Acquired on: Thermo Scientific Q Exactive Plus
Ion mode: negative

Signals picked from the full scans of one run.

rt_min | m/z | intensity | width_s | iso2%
6.03 | 658.7925 | 1.2e5 | 3 | -
6.04 | 389.1932 | 6.2e5 | 3 | 2
6.05 | 429.2066 | 4.0e5 | 3 | -
6.05 | 312.1932 | 1.9e5 | 3 | -
6.06 | 299.1251 | 4.5e5 | 3 | -
6.06 | 287.1040 | 3.4e5 | 4 | -
6.07 | 285.1459 | 6.5e5 | 3 | -
6.07 | 359.2191 | 4.3e5 | 4 | 4
6.07 | 348.1415 | 2.7e5 | 3 | 4
6.07 | 422.2148 | 1.0e5 | 4 | -
6.08 | 215.0928 | 1.2e5 | 4 | -
6.09 | 284.1256 | 1.4e5 | 3 | -
6.09 | 371.2302 | 1.2e5 | 3 | -
6.10 | 112.9857 | 6.7e5 | 3 | -
6.10 | 483.1888 | 6.2e5 | 4 | 4
6.10 | 397.1718 | 4.1e5 | 3 | -
6.11 | 486.2573 | 1.7e5 | 3 | -
6.11 | 328.2245 | 1.0e5 | 4 | -
6.11 | 241.1197 | 2.7e5 | 3 | -
6.11 | 280.1194 | 1.7e5 | 3 | -
6.13 | 528.1993 | 1.5e5 | 3 | -
6.14 | 607.2839 | 4.4e5 | 3 | 7
6.14 | 364.1729 | 2.5e5 | 3 | -
6.14 | 461.1856 | 1.1e5 | 3 | -
6.15 | 619.2834 | 1.8e5 | 8 | 10
6.15 | 217.1084 | 1.7e5 | 3 | -
6.15 | 269.1035 | 1.5e5 | 3 | -
6.16 | 112.9857 | 7.0e5 | 12 | -
6.17 | 203.0928 | 1.4e5 | 4 | -
6.17 | 596.3054 | 1.2e5 | 3 | -
6.18 | 158.0824 | 1.9e5 | 4 | -
6.18 | 473.2243 | 1.8e5 | 4 | -
6.18 | 163.0402 | 1.8e5 | 20 | -
6.18 | 613.2266 | 1.2e5 | 2 | -
6.18 | 401.2559 | 1.0e5 | 3 | -
6.19 | 839.4173 | 1.0e5 | 4 | 11
6.20 | 172.0981 | 3.7e5 | 8 | -
6.20 | 277.1560 | 3.5e5 | 3 | -
6.21 | 720.3312 | 2.2e5 | 3 | 10
6.22 | 300.1356 | 9.7e5 | 10 | 2
6.22 | 227.1292 | 4.5e5 | 3 | -
6.22 | 239.0928 | 2.8e5 | 3 | -
6.22 | 299.1502 | 1.4e5 | 3 | -
6.22 | 622.2832 | 1.1e5 | 3 | -
6.23 | 221.0458 | 8.2e5 | 4 | -
6.23 | 658.7926 | 2.0e5 | 3 | -
6.23 | 273.0884 | 1.4e5 | 3 | -
6.24 | 386.1935 | 3.5e5 | 3 | -
6.24 | 315.1929 | 3.1e5 | 3 | -
6.24 | 327.1200 | 1.7e5 | 3 | -
6.24 | 353.1820 | 1.2e5 | 6 | -
6.25 | 332.1620 | 1.1e5 | 4 | -
6.26 | 363.1090 | 4.2e5 | 3 | -
6.26 | 627.2423 | 1.2e5 | 4 | 8
6.26 | 357.2147 | 1.0e5 | 3 | -
6.27 | 641.2581 | 1.1e5 | 2 | -
6.28 | 352.1043 | 2.3e5 | 4 | -
6.28 | 306.0987 | 1.4e5 | 3 | -
6.28 | 369.0944 | 1.3e5 | 4 | -
6.29 | 203.1292 | 1.6e5 | 4 | -
6.30 | 239.1293 | 3.1e5 | 3 | -
6.30 | 290.1249 | 2.3e5 | 18 | -
6.30 | 567.2776 | 2.3e5 | 6 | -
6.30 | 328.1882 | 2.3e5 | 3 | -
6.31 | 299.1253 | 2.0e5 | 4 | -
6.31 | 325.1521 | 1.3e5 | 3 | -
6.32 | 478.2199 | 4.6e5 | 18 | -
6.32 | 490.2148 | 1.6e5 | 3 | -
6.32 | 565.2506 | 1.2e5 | 3 | -
6.33 | 377.1359 | 3.0e5 | 4 | -
6.33 | 321.1461 | 2.1e5 | 4 | -
6.34 | 453.1883 | 2.2e5 | 5 | -
6.34 | 541.2158 | 1.4e5 | 11 | -
6.34 | 563.1412 | 1.3e5 | 4 | -
6.34 | 652.7930 | 1.1e5 | 3 | -
6.34 | 323.1352 | 7.4e5 | 3 | 3
6.34 | 479.2236 | 1.1e5 | 19 | -
6.36 | 367.1039 | 3.7e5 | 4 | -
6.36 | 519.2677 | 3.4e5 | 4 | -
6.36 | 283.0828 | 1.1e5 | 3 | -
6.37 | 655.2374 | 1.5e5 | 3 | -
6.38 | 190.0513 | 6.5e5 | 4 | -
6.38 | 441.1982 | 4.8e5 | 7 | 4
6.38 | 353.1183 | 1.1e5 | 4 | -
6.40 | 230.1400 | 5.8e5 | 3 | -
6.40 | 293.1359 | 1.0e5 | 3 | -
6.41 | 520.2517 | 8.8e5 | 3 | 4
6.41 | 315.1931 | 1.1e5 | 3 | -
6.41 | 667.2614 | 1.0e5 | 3 | -
6.41 | 159.0664 | 1.0e6 | 5 | -
6.41 | 195.0778 | 1.2e5 | 4 | -
6.42 | 503.2326 | 1.0e5 | 3 | -
6.43 | 277.1561 | 2.5e5 | 3 | -
6.43 | 741.1888 | 1.9e5 | 3 | -
6.43 | 367.0496 | 1.4e5 | 3 | -
6.44 | 301.1772 | 5.4e5 | 3 | 2
6.44 | 563.2924 | 1.1e5 | 9 | -
6.46 | 1110.5569 | 4.0e5 | 4 | 21
6.46 | 182.0824 | 3.8e5 | 4 | -
6.47 | 447.1889 | 2.7e5 | 7 | 4
6.47 | 310.1414 | 1.2e5 | 3 | -
6.47 | 628.2629 | 1.2e5 | 2 | -
6.48 | 517.2506 | 3.6e5 | 3 | -
6.48 | 171.0665 | 1.3e5 | 9 | -
6.48 | 589.1779 | 1.0e5 | 3 | -
6.49 | 330.2037 | 2.8e5 | 4 | -
6.49 | 227.1291 | 1.5e5 | 5 | -
6.50 | 595.1308 | 7.7e5 | 3 | 7
6.50 | 357.2147 | 1.7e5 | 6 | -
6.50 | 361.1508 | 1.7e5 | 6 | -
6.51 | 478.2407 | 1.1e5 | 3 | -
6.51 | 358.1987 | 1.1e5 | 3 | -
6.52 | 112.9857 | 8.0e5 | 30 | -
6.52 | 201.1135 | 2.8e5 | 4 | -
6.52 | 293.1010 | 2.5e5 | 6 | -
6.52 | 310.1301 | 1.6e5 | 4 | -
6.52 | 331.1514 | 1.3e5 | 3 | -
6.52 | 326.1360 | 1.2e5 | 4 | -
6.53 | 172.0981 | 7.8e5 | 3 | -
6.53 | 288.1092 | 4.6e5 | 6 | -
6.53 | 427.2338 | 3.1e5 | 3 | -
6.53 | 451.2340 | 2.8e5 | 3 | -
6.53 | 245.1396 | 1.5e5 | 5 | -
6.53 | 302.0884 | 1.3e5 | 4 | -
6.54 | 335.1617 | 1.4e5 | 5 | -
6.55 | 565.1202 | 6.6e5 | 3 | -
6.55 | 181.0509 | 2.0e5 | 4 | -
6.55 | 633.3146 | 1.7e5 | 39 | 9
6.55 | 115.0765 | 1.6e5 | 3 | -
6.55 | 122.0374 | 1.3e5 | 4 | -
6.55 | 314.2089 | 1.0e5 | 3 | -
6.57 | 467.1596 | 2.0e5 | 3 | -
6.58 | 658.7927 | 4.8e5 | 2 | -
6.59 | 649.2940 | 1.5e5 | 4 | -
6.59 | 449.2773 | 1.0e5 | 3 | -
6.60 | 300.1931 | 2.4e5 | 3 | -
6.60 | 640.2628 | 1.5e5 | 3 | -
6.61 | 367.1037 | 1.0e6 | 3 | 3
6.61 | 229.1560 | 4.4e5 | 5 | -
6.61 | 247.1190 | 3.9e5 | 3 | -
6.61 | 534.2408 | 1.6e5 | 3 | -
6.63 | 189.0771 | 5.7e5 | 4 | -
6.65 | 437.0551 | 1.1e5 | 3 | -
6.66 | 679.7980 | 3.9e5 | 3 | -
6.66 | 522.1669 | 3.0e5 | 3 | -
6.66 | 275.1041 | 1.3e5 | 3 | -
6.67 | 591.2710 | 4.6e5 | 3 | 6
6.68 | 358.1988 | 1.2e5 | 3 | -
6.71 | 277.1560 | 9.7e5 | 4 | -
6.71 | 247.1554 | 2.9e5 | 3 | -
6.71 | 535.1098 | 2.9e5 | 3 | -
6.71 | 447.2353 | 1.8e5 | 3 | -
6.71 | 502.2050 | 1.8e5 | 8 | -
6.71 | 175.0978 | 1.8e5 | 4 | -
6.71 | 314.2090 | 1.6e5 | 3 | -
6.71 | 667.7534 | 1.2e5 | 3 | -
6.73 | 241.1085 | 2.5e5 | 3 | -
6.73 | 331.1227 | 1.7e5 | 4 | -
6.74 | 485.2246 | 3.3e5 | 3 | -
6.74 | 316.1670 | 1.3e5 | 3 | -
6.74 | 371.2193 | 2.2e5 | 3 | -
6.74 | 597.1830 | 1.2e5 | 13 | 9
6.76 | 203.1293 | 9.1e5 | 3 | -
6.76 | 561.2770 | 5.0e5 | 3 | 6
6.76 | 547.2976 | 1.7e5 | 4 | -
6.76 | 330.2039 | 1.3e5 | 3 | -
6.76 | 367.1614 | 3.9e5 | 3 | -
6.76 | 439.1478 | 1.1e5 | 3 | -
6.77 | 1127.5476 | 1.4e5 | 6 | 21
6.77 | 209.0822 | 1.3e5 | 4 | -
6.78 | 328.1882 | 1.2e5 | 3 | -
6.79 | 206.0825 | 8.6e5 | 4 | -
6.79 | 585.3260 | 3.0e5 | 4 | 5
6.79 | 217.1085 | 2.3e5 | 4 | -
6.80 | 595.1312 | 2.8e5 | 4 | 7
6.80 | 232.0597 | 1.4e5 | 9 | -
6.81 | 163.0403 | 3.6e5 | 4 | -
6.81 | 379.2355 | 3.3e5 | 3 | -
6.81 | 442.2311 | 2.3e5 | 3 | -
6.81 | 327.1202 | 2.0e5 | 4 | 16
6.81 | 492.2570 | 1.2e5 | 3 | -
6.82 | 319.1304 | 1.7e5 | 4 | 7
6.82 | 192.0670 | 1.0e5 | 4 | -
6.84 | 219.1241 | 3.1e5 | 4 | -
6.84 | 314.2090 | 2.2e5 | 4 | -
6.84 | 288.1820 | 1.5e5 | 4 | -
6.84 | 330.1352 | 1.1e5 | 4 | -
6.85 | 112.9857 | 7.8e5 | 16 | -
6.85 | 403.2089 | 2.5e5 | 3 | -
6.86 | 327.0726 | 6.2e5 | 3 | 2
6.88 | 578.2671 | 1.9e5 | 3 | -
6.88 | 384.1417 | 1.7e5 | 5 | -
6.89 | 367.1515 | 1.7e5 | 6 | -
6.89 | 365.1723 | 1.4e5 | 4 | -
6.89 | 342.2402 | 1.1e5 | 3 | -
6.90 | 505.2119 | 1.2e5 | 6 | -
6.91 | 246.0887 | 3.0e5 | 3 | -
6.91 | 437.1685 | 2.1e5 | 3 | -
6.91 | 278.1038 | 1.5e5 | 3 | -
6.91 | 203.0830 | 1.4e5 | 3 | -
